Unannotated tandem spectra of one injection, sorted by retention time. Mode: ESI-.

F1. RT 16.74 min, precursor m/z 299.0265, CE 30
strong (>30%): 282.9952 299.0267
medium (5-30%): 69.9870 181.0290

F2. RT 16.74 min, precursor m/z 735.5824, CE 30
strong (>30%): 81.0169 112.9847 116.1524 205.0981 239.1749 263.9372 277.9166 299.0918 500.2873

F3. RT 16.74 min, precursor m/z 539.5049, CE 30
strong (>30%): 91.0209 523.4534 539.5028
medium (5-30%): 53.0754 59.0127 86.0170 111.1123 113.9007 166.9537 217.8358 260.2926 445.7545

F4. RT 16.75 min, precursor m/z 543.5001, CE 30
strong (>30%): 162.0972 453.9796 461.8936 525.6779 527.4484

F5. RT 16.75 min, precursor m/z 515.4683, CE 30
strong (>30%): 210.8194 210.8320
medium (5-30%): 123.0974 158.8881 210.8420 228.1072 249.9651

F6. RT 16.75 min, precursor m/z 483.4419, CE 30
strong (>30%): 483.4418
medium (5-30%): 58.0772 59.0127 72.9920 75.0076 85.0283 91.0210 180.9547 189.9408 393.4097 467.3942

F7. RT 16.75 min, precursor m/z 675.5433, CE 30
strong (>30%): 61.9873 77.0102 83.8818 150.9881 162.0977 163.1688 348.6792 571.2924

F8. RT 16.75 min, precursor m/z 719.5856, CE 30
strong (>30%): 61.9872 139.0535 225.2639 238.0518 245.2251 287.0060 340.0524 613.9207

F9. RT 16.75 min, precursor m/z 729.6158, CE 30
strong (>30%): 112.9845 128.8997 154.9147 227.1841 249.2044 279.0928 381.1265 644.8115

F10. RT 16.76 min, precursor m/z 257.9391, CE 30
strong (>30%): 257.9389
medium (5-30%): 128.0091 210.2435
weak (<5%): 51.9633 83.9938 145.9409 171.9555 210.2567 222.8394

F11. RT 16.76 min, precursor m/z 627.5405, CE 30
strong (>30%): 60.9399 91.0210 91.9669 161.1017 383.3303 383.8859

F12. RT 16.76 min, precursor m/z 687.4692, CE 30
strong (>30%): 78.8963 100.9325 110.8503 112.9846 212.7703 426.3601 429.7489 618.6487

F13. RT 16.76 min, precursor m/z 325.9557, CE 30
strong (>30%): 128.0091 257.9680
medium (5-30%): 67.0751 132.1261 163.8264 171.9557

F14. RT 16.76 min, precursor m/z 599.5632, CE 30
strong (>30%): 140.9756 273.7851 352.2630 384.2832 392.7957 413.4516

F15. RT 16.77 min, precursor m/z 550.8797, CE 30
strong (>30%): 59.0127 211.0114
medium (5-30%): 63.0350 296.3684 521.5303 521.5748

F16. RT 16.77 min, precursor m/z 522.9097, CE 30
strong (>30%): 59.0127 210.2409 493.4994
medium (5-30%): 50.9779 62.0003 86.0386 87.0441 91.0211 104.8652 210.2288 426.2618 448.2271 455.2722 474.1258 479.4839 509.7099

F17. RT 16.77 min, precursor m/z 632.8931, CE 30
strong (>30%): 210.2137 210.2358
medium (5-30%): 73.9801 128.0160 210.2556 541.3792

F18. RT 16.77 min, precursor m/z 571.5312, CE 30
strong (>30%): 51.9231 52.9697 58.0268 60.0186 91.0211 358.7673

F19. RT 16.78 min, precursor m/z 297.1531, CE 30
strong (>30%): 297.1529
weak (<5%): 72.0892 112.0809 123.9405 149.0088 196.9549 232.9240 264.9849 281.0161

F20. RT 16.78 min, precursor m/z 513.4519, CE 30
strong (>30%): 91.0210 93.0167 211.2080 513.4499
medium (5-30%): 84.0390 156.1029 162.1079 256.9677 340.7895 421.4031 441.9478 493.4458

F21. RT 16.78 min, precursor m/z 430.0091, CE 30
strong (>30%): 128.0093
medium (5-30%): 56.9164 146.1178 168.8398 211.1902 211.2102 232.9928 331.3696 408.1379 409.1482

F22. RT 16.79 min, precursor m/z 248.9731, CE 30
strong (>30%): 248.9731
weak (<5%): 112.9846

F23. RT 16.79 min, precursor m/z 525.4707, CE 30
strong (>30%): 91.0210 509.4396
medium (5-30%): 59.0127 59.9142 72.9920 127.0182 170.8649 173.9342 184.1611 212.9697 260.1371 275.2740 298.9633 495.5062

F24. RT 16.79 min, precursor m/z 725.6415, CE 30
strong (>30%): 212.7793 212.7914
medium (5-30%): 85.9084 162.1096 214.1148 238.1777 239.1631 316.3084 450.3525 671.3358

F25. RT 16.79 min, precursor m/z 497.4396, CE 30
strong (>30%): 91.0210 481.4090
medium (5-30%): 58.0887 59.0128 80.9131 90.0871 103.9077 149.8880 176.9186 249.2248 424.1590

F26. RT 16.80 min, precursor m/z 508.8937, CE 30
strong (>30%): 59.0127 479.4837
medium (5-30%): 75.1033 152.0424 330.0082 449.7065
weak (<5%): 56.9689

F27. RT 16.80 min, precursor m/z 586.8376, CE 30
strong (>30%): 108.0139 159.0352 170.0334 178.9511 248.7882 257.8526 324.3279 460.5432

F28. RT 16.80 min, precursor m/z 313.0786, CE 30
strong (>30%): 91.0210 210.8158
medium (5-30%): 210.8059
weak (<5%): 52.9599 54.9842 59.0128 60.9373 68.0305 74.0758 74.9896 99.0357 143.8280 153.8686 162.1247

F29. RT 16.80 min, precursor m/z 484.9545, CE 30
strong (>30%): 210.8280
medium (5-30%): 61.0035 62.8924 91.0209 93.0167 120.0221 159.8012 166.8289 210.8179

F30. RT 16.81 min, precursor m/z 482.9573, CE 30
strong (>30%): 59.0127 210.2525
medium (5-30%): 53.0239 75.0076 91.0209 94.0988 101.8681 210.2397 210.2624 418.7699 452.4558 467.3918

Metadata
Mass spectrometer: Thermo Q Exactive HF-X Orbitrap
Study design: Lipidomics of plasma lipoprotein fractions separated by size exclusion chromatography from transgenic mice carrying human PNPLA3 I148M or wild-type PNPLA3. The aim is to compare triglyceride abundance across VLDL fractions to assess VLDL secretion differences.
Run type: pooled QC
Method: reversed phase C30, polarity switching
Run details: sample source: Plasma VLDL Fraction; sec fraction: QC Pool; chromatography: Reversed phase; Thermo Accucore C30 (150 x 2.1 mm, 2.6 µm)
Study: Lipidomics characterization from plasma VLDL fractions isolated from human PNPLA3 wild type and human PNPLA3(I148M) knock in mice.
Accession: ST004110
